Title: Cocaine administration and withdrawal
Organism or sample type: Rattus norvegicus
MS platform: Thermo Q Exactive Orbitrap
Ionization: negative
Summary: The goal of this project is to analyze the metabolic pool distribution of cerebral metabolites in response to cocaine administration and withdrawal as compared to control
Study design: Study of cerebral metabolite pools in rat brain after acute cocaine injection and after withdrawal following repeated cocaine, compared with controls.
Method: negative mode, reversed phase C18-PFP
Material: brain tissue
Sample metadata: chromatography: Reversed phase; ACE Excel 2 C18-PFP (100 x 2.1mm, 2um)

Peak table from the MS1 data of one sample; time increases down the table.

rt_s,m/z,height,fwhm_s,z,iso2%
330,871.5,5.0e4,2,-,-
330,247.3,4.6e4,3,-,-
330,874.4,4.0e4,3,-,-
330,300.4,3.4e4,2,-,-
330,590.8,2.9e4,2,-,-
330,884.6,2.4e4,3,-,-
330,686.4,2.2e4,1,-,-
330,870.3,1.7e4,2,-,-
330,670.4,1.4e4,2,-,-
330,327.3,5.4e4,3,-,-
330,381.6,4.3e4,2,-,-
330,223.3,2.6e4,2,-,-
330,91.1,2.3e4,1,-,-
330,821.3,2.0e4,4,-,-
330,899.4,1.8e4,4,-,-
330,291.2,1.2e4,1,-,-
330,407.7,5.8e3,4,-,-
330,847.2,4.5e4,5,-,-
330,842.1,4.3e4,3,-,-
330,889.0,2.7e4,3,-,-
330,655.3,2.6e4,2,-,-
330,365.4,2.5e4,3,-,-
330,762.6,2.3e4,2,-,-
330,512.0,2.1e4,2,-,-
330,924.8,1.5e4,2,-,-
330,914.9,1.3e4,3,-,-
330,129.0,1.1e4,2,-,-
330,417.3,1.0e4,5,-,-
331,900.8,4.4e4,3,-,-
331,533.6,4.0e4,1,-,-
331,889.6,3.8e4,2,-,-
331,638.5,3.4e4,2,1,-
331,929.2,3.3e4,3,-,-
331,646.5,3.3e4,4,-,-
331,658.4,3.2e4,3,-,-
331,441.4,2.8e4,2,-,-
331,773.6,2.6e4,2,-,-
331,683.7,2.4e4,2,-,-
331,753.7,2.2e4,3,-,-
331,816.4,1.8e4,3,-,-
331,887.0,1.8e4,2,-,-
331,629.5,1.6e4,3,-,-
331,788.1,1.4e4,2,-,-
331,405.4,1.3e4,2,-,-
331,257.2,1.2e4,2,-,-
331,177.2,1.0e4,4,-,-
331,587.0,9.5e3,3,-,-
331,423.6,6.3e3,2,-,-
331,715.2,4.5e4,2,-,-
331,383.2,2.6e4,2,-,-
331,548.2,2.6e4,2,-,-
331,502.4,2.5e4,3,-,-
331,517.5,2.5e4,4,-,-
331,902.3,2.0e4,3,-,-
331,532.8,2.0e4,3,-,-
331,656.9,1.8e4,2,-,-
331,515.3,1.3e4,2,1,-
331,138.1,1.2e4,3,-,-
331,214.3,7.3e3,2,-,-
332,349.3,5.3e4,2,-,-
332,761.6,4.3e4,2,-,-
332,340.3,3.3e4,2,-,-
332,354.4,3.0e4,4,-,-
332,265.4,2.7e4,2,-,-
332,380.4,2.7e4,2,-,-
332,791.5,2.6e4,4,-,-
332,952.7,2.3e4,3,-,-
332,439.5,2.2e4,2,-,-
332,701.2,1.8e4,3,-,-
332,848.4,1.8e4,3,-,-
332,894.0,1.8e4,4,-,-
332,710.5,1.6e4,3,-,-
332,391.2,1.6e4,3,-,-
332,932.0,1.4e4,2,-,-
332,161.2,1.4e4,3,-,-
332,786.2,1.2e4,2,-,-
332,864.5,1.1e4,3,-,-
332,436.7,8.8e3,3,-,-
332,936.1,7.8e3,3,-,-
332,927.9,5.3e4,4,-,-
332,368.4,4.0e4,3,-,-
332,834.1,3.3e4,4,1,-
332,874.7,3.3e4,3,-,-
332,796.3,2.1e4,3,-,-
332,213.3,2.1e4,4,-,-
332,369.5,1.8e4,4,-,-
332,718.6,1.7e4,5,-,-
332,731.6,1.4e4,2,-,-
332,184.1,1.4e4,4,-,-
332,721.2,1.4e4,2,-,-
332,480.3,1.3e4,4,-,-
332,580.7,1.1e4,2,-,-
332,317.1,7.9e3,3,-,-
332,876.9,5.3e4,3,-,-
332,372.3,2.7e4,3,1,24
332,662.1,2.7e4,3,-,-
332,438.3,2.3e4,2,-,-
332,659.4,2.0e4,2,-,-
332,489.2,1.5e4,2,-,-
332,830.3,1.3e4,4,-,-
332,461.4,1.1e4,5,-,-
332,481.5,1.0e4,3,-,-
332,371.4,8.1e3,4,-,-
333,382.1,3.5e4,3,-,-
333,752.6,3.2e4,3,-,-
333,866.0,2.2e4,4,-,-
333,341.8,1.2e4,2,-,-
333,759.7,5.3e4,3,-,-
333,591.9,4.3e4,3,-,-
333,641.4,2.3e4,1,-,-
333,464.4,2.1e4,2,-,-
333,654.5,1.7e4,4,-,-
333,627.4,1.5e4,2,-,-
333,878.8,1.2e4,2,-,-
333,129.0,1.1e4,2,-,-
333,406.7,9.7e3,3,-,-
333,597.2,7.0e3,2,-,-
334,834.7,2.8e4,3,1,-
334,684.6,1.8e4,3,-,-
334,173.1,1.2e4,3,-,-
334,101.0,9.0e3,3,-,-
334,324.3,8.8e3,3,-,-
334,487.4,8.5e3,3,-,-
334,612.8,5.2e4,2,-,-
334,249.3,5.0e4,2,-,-
334,645.6,4.6e4,6,-,-
334,520.5,3.2e4,1,-,-
334,325.3,2.7e4,7,-,-
334,775.5,2.5e4,2,-,-
334,870.6,2.5e4,2,-,-
334,304.2,1.8e4,1,-,-
334,161.2,1.5e4,3,-,-
334,669.1,1.1e4,4,-,-
334,407.3,4.4e4,3,-,-
334,430.1,4.4e4,1,-,-
334,642.2,4.1e4,1,-,-
334,764.4,4.1e4,1,-,-
334,911.0,2.1e4,2,-,-
334,596.3,1.8e4,3,-,-
334,531.4,1.8e4,2,-,-
335,651.4,5.1e4,4,1,-
335,448.4,5.1e4,3,-,-
335,578.3,4.3e4,1,-,-
335,301.3,3.9e4,4,-,-
335,884.0,3.7e4,5,-,-
335,572.1,3.5e4,4,-,-
335,574.7,3.0e4,2,-,-
335,241.3,1.8e4,1,-,-
335,940.2,1.3e4,3,-,-
335,847.0,4.6e4,2,-,-
335,875.8,3.8e4,4,-,-
335,560.6,3.6e4,10,-,-
335,715.8,3.0e4,3,-,-
335,907.4,2.5e4,2,1,-
335,890.4,1.3e4,2,-,-
335,538.8,5.4e4,2,-,-
335,924.8,5.1e4,2,-,-
335,157.1,5.0e4,2,-,-
335,113.0,3.5e4,3,-,-
335,327.3,3.5e4,2,-,-
335,409.3,3.1e4,4,-,-
335,121.0,1.9e4,4,-,-
335,201.2,1.4e4,4,-,-
335,543.1,1.4e4,5,-,-
336,790.5,5.0e4,1,-,-
336,511.2,3.6e4,3,-,-
336,677.4,3.0e4,1,-,-
336,171.2,2.9e4,2,-,-
336,909.9,2.4e4,5,-,-
336,812.4,2.4e4,3,-,-
336,939.2,2.0e4,4,-,-
336,396.2,5.0e4,3,-,-
336,729.3,4.8e4,3,-,-
336,902.1,4.6e4,3,-,-
336,878.2,3.8e4,2,-,-
336,829.6,2.7e4,4,-,-
336,507.6,2.2e4,3,-,-
336,538.4,1.9e4,3,-,-
336,583.6,1.7e4,4,-,-
336,129.0,1.5e4,4,-,-
336,943.3,1.4e4,5,-,-
337,269.3,4.0e4,3,-,-
337,250.2,3.1e4,2,-,-
337,625.2,1.5e4,5,-,-
337,555.2,5.1e4,2,-,-
337,526.5,4.6e4,2,1,-
337,800.4,3.0e4,2,-,-
337,993.2,2.5e4,2,-,-
337,848.1,2.2e4,2,-,-
337,184.0,2.1e4,2,-,-
337,369.1,1.9e4,2,-,-
337,481.6,1.9e4,3,-,-
337,399.1,2.9e4,4,-,-
337,213.3,2.7e4,2,-,-
337,529.1,2.0e4,3,-,-
337,876.6,1.7e4,6,-,-
337,519.4,1.2e4,3,-,-
337,792.6,1.0e4,3,-,-
337,501.5,8.9e3,5,-,-
337,368.1,7.3e3,3,-,-
